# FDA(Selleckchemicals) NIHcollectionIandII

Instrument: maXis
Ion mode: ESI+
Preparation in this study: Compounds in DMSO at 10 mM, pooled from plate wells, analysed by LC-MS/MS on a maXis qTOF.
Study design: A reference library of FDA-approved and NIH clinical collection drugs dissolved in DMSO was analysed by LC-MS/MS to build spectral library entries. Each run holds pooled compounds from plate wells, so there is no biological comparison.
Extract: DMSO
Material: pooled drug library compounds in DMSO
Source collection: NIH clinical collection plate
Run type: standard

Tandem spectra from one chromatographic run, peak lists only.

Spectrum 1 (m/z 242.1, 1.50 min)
strong (>30%): 242.1
medium (5-30%): 150.1 199.0 206.1
weak (<5%): 57.5 111.0 121.1 170.0 211.4 224.9

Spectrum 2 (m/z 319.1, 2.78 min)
strong (>30%): 258.1 284.1 301.1 302.1 319.1
medium (5-30%): 188.0 210.1 216.0 216.1 217.1

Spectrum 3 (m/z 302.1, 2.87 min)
strong (>30%): 258.1 284.1 302.1
medium (5-30%): 170.1 190.1 214.0 216.0 238.1 240.1 285.1

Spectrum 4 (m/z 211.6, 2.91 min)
strong (>30%): 189.1 211.6
medium (5-30%): 135.1 139.1 152.1 166.1 167.1 188.6 189.6 198.1

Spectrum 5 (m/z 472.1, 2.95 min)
strong (>30%): 472.1
medium (5-30%): 132.1 173.1 199.1 203.1 204.1 249.1 250.1 437.8 469.4

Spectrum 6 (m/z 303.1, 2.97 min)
strong (>30%): 303.0
medium (5-30%): 154.0 179.2 191.1 217.1 251.9 258.1 281.5 284.1 301.1

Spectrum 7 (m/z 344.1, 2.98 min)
strong (>30%): 344.1
medium (5-30%): 107.1 119.1 121.1 178.0 311.5 320.1 341.2 342.1 344.1

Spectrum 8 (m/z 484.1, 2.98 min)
strong (>30%): 323.0 324.0 325.0 403.0 403.6
medium (5-30%): 303.1 341.0 377.0 404.6 484.1

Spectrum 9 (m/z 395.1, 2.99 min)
strong (>30%): 333.1 377.1 395.1
medium (5-30%): 248.1 249.1 276.1 277.1 334.1 349.1 378.1

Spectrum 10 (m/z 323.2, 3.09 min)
strong (>30%): 285.1 291.1
medium (5-30%): 222.1 226.1 244.0 249.1 250.1 290.1 297.1 323.2

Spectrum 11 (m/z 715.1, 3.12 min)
strong (>30%): 406.0 408.0 713.1 715.1
medium (5-30%): 326.1 388.0 407.0 416.0 418.0 419.0

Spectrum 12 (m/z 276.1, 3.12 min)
strong (>30%): 258.1 276.1
medium (5-30%): 115.4 148.1 173.0 184.1 189.0 201.0 217.0 229.0

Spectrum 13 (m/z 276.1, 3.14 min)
strong (>30%): 258.1 276.1
medium (5-30%): 187.0 189.0 201.0 217.0 229.0 230.1 259.1 259.2

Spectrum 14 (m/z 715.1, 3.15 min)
strong (>30%): 406.0 408.0 416.0 713.1 715.1
medium (5-30%): 325.2 326.2 388.0 390.0 410.0

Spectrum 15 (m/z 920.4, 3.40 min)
strong (>30%): 415.2
medium (5-30%): 174.1 416.2 528.2
weak (<5%): 175.1 281.2 417.2 505.0 529.2 790.0

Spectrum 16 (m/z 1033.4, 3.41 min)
strong (>30%): 174.1 528.2
medium (5-30%): 175.1 529.2 530.2
weak (<5%): 109.9 116.6 170.8 512.2 853.3

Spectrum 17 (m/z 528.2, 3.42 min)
strong (>30%): 174.1
medium (5-30%): 92.0 131.0 355.0 355.1 383.1 442.2 522.9 528.2
weak (<5%): 175.1

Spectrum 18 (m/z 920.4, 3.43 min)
strong (>30%): 174.1 415.2 416.2 528.2
medium (5-30%): 51.6 505.0 529.2 759.2 775.3 790.0

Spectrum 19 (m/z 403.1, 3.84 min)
strong (>30%): 373.1 403.1
medium (5-30%): 167.7 211.0 327.1 330.1 345.1 355.1 358.1 374.1

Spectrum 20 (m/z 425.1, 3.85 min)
strong (>30%): 425.1
medium (5-30%): 395.1 410.1
weak (<5%): 323.1 352.0 380.0 381.1 396.1 411.1 423.2

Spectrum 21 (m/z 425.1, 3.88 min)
strong (>30%): 425.1
medium (5-30%): 395.1 410.1
weak (<5%): 323.0 335.1 380.0 396.1 397.1 411.1

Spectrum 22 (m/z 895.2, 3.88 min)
strong (>30%): 425.1 426.1
medium (5-30%): 395.1 410.1 491.1 493.1 827.2 828.3
weak (<5%): 396.1 829.3

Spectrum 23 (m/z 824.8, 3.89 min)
strong (>30%): 425.1
medium (5-30%): 426.1
weak (<5%): 395.1 410.1 427.1

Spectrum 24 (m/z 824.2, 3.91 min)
strong (>30%): 425.1
medium (5-30%): 395.1 410.1 426.1
weak (<5%): 411.1 425.0 427.1 443.1 564.0 663.9

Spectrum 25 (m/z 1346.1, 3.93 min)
strong (>30%): 425.1 426.1
medium (5-30%): 425.4 874.7 944.0 1063.5 1217.3 1259.2 1280.5 1306.2

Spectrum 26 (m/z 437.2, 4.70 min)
strong (>30%): 437.2
medium (5-30%): 281.0 326.0 437.2 437.4
weak (<5%): 141.0 228.9 303.1 306.1 324.9

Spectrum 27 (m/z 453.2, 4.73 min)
strong (>30%): 453.2
weak (<5%): 274.4 332.3 349.8 367.0 387.5 396.9 407.7 412.6 453.1

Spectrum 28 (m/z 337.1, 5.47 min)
strong (>30%): 337.1
medium (5-30%): 256.8 333.5 337.2 337.2

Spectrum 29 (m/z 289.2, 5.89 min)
strong (>30%): 289.2
medium (5-30%): 177.0 233.1 234.1
weak (<5%): 78.9 94.4 195.5 205.2 251.1 288.9

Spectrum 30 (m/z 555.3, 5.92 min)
strong (>30%): 289.2 290.2
medium (5-30%): 116.5 152.1 233.1 291.2 307.2 472.9 509.8 538.0

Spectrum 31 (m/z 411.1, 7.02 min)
strong (>30%): 411.1
weak (<5%): 227.0 333.1 334.7 342.2 372.2 373.2 388.8 408.0 411.0

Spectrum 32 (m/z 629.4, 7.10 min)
strong (>30%): 159.0 399.2 468.3 490.3 492.7 515.8 525.3 577.8 623.8 629.4

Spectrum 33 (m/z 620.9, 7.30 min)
strong (>30%): 620.9
medium (5-30%): 100.1 166.1 224.2 402.3 543.4 558.4 565.4 611.9 612.4

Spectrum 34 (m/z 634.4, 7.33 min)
strong (>30%): 631.9 632.4 632.9
medium (5-30%): 609.9
weak (<5%): 430.9 575.9 623.4 630.8 632.0 632.8

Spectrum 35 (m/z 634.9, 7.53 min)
strong (>30%): 631.9 632.4 632.9
medium (5-30%): 541.3 611.2 614.9
weak (<5%): 362.9 439.8 445.2 456.8

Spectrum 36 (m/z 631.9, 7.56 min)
strong (>30%): 631.9
medium (5-30%): 628.9 629.4 629.9
weak (<5%): 551.3 575.9 576.4 618.4 620.9 630.4

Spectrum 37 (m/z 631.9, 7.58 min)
strong (>30%): 631.9
medium (5-30%): 628.9 629.4 629.9
weak (<5%): 572.9 575.9 607.4 609.9 620.9 622.9

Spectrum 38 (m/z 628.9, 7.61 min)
strong (>30%): 550.8 576.4 597.9 621.4 628.9
medium (5-30%): 410.2 435.8 566.4 607.4 623.4

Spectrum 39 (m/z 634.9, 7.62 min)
strong (>30%): 631.9 632.4 632.9
medium (5-30%): 100.1 575.9
weak (<5%): 205.5 304.2 396.2 444.7 479.8

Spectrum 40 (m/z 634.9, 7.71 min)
strong (>30%): 631.9 632.4
medium (5-30%): 224.2 575.9 576.3 609.9 632.9
weak (<5%): 416.2 577.4 615.9

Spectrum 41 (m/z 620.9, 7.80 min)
strong (>30%): 620.9
medium (5-30%): 194.1 216.9 286.2 439.3 557.4 564.4 609.9 612.5 617.5

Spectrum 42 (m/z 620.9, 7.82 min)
strong (>30%): 620.9
medium (5-30%): 100.1 156.1 556.1 557.4 557.9 564.9 565.4 590.9 617.4

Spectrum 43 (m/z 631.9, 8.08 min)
strong (>30%): 631.9
medium (5-30%): 87.3 360.2 362.9 576.4 609.9 611.4 620.0 628.9 629.4

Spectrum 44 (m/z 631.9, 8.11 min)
strong (>30%): 631.9
medium (5-30%): 227.0 362.9 492.9 498.9 539.8 566.9 577.8 598.6 629.0

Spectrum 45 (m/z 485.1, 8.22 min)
strong (>30%): 485.1
weak (<5%): 203.1 221.1 227.0 261.0 268.0 380.5 383.2 482.3 482.8

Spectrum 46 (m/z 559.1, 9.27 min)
strong (>30%): 559.1
medium (5-30%): 559.4
weak (<5%): 159.0 173.1 199.4 288.9 301.2 354.9 448.2 477.1

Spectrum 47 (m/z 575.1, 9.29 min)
strong (>30%): 575.1
medium (5-30%): 174.9 216.9 263.1 263.6 288.9 437.2 480.8 540.3 558.8

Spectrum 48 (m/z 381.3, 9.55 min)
strong (>30%): 381.3
medium (5-30%): 226.9 244.9 281.9 314.2 337.9 352.9 381.2 381.4 381.7

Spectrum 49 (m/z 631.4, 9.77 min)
strong (>30%): 430.9 631.4
medium (5-30%): 159.0 221.5 227.0 294.0 362.9 482.0 498.9 528.0

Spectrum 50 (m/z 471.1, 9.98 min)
strong (>30%): 471.1
medium (5-30%): 62.8 88.7 118.1 128.1 172.1 173.1 268.0 403.1 471.3

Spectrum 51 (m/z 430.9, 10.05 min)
strong (>30%): 227.0
medium (5-30%): 91.0 159.0 228.1 253.2 294.9 362.9 382.3 429.3 431.2

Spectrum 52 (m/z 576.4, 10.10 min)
strong (>30%): 576.4
medium (5-30%): 289.1 295.1 333.2 362.9 442.9 482.8 573.4 573.9 574.4

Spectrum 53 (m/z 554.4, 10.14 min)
strong (>30%): 554.4
medium (5-30%): 226.9 276.7 295.0 362.9 374.7 421.1 551.6 552.4 554.2

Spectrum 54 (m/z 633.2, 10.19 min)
strong (>30%): 633.2
medium (5-30%): 227.0 362.9 430.9
weak (<5%): 159.0 294.9 373.1 566.9 586.0 631.4

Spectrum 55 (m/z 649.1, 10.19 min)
strong (>30%): 649.1
medium (5-30%): 127.8 227.0 228.0 243.9 444.9 495.3 579.9 647.4 647.5

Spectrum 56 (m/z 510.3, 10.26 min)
strong (>30%): 510.3
medium (5-30%): 177.1 276.7 397.2 497.9 510.5 510.6
weak (<5%): 276.2 337.2 510.1

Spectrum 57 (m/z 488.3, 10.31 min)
strong (>30%): 488.3
medium (5-30%): 159.0 216.9 227.0 250.2 254.1 284.9 352.9 362.9 488.6

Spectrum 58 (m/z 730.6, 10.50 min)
strong (>30%): 393.3
medium (5-30%): 107.0 111.4 112.2 159.0 252.9 388.8 394.3 395.3 434.3

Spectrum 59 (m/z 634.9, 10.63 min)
strong (>30%): 159.0 227.0 362.9 430.9
medium (5-30%): 131.6 135.0 228.0 363.9 498.9 566.9

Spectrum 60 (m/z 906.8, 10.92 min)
strong (>30%): 226.9 362.9 430.9 770.9
medium (5-30%): 498.9 566.9 634.9 702.9 838.8 906.8
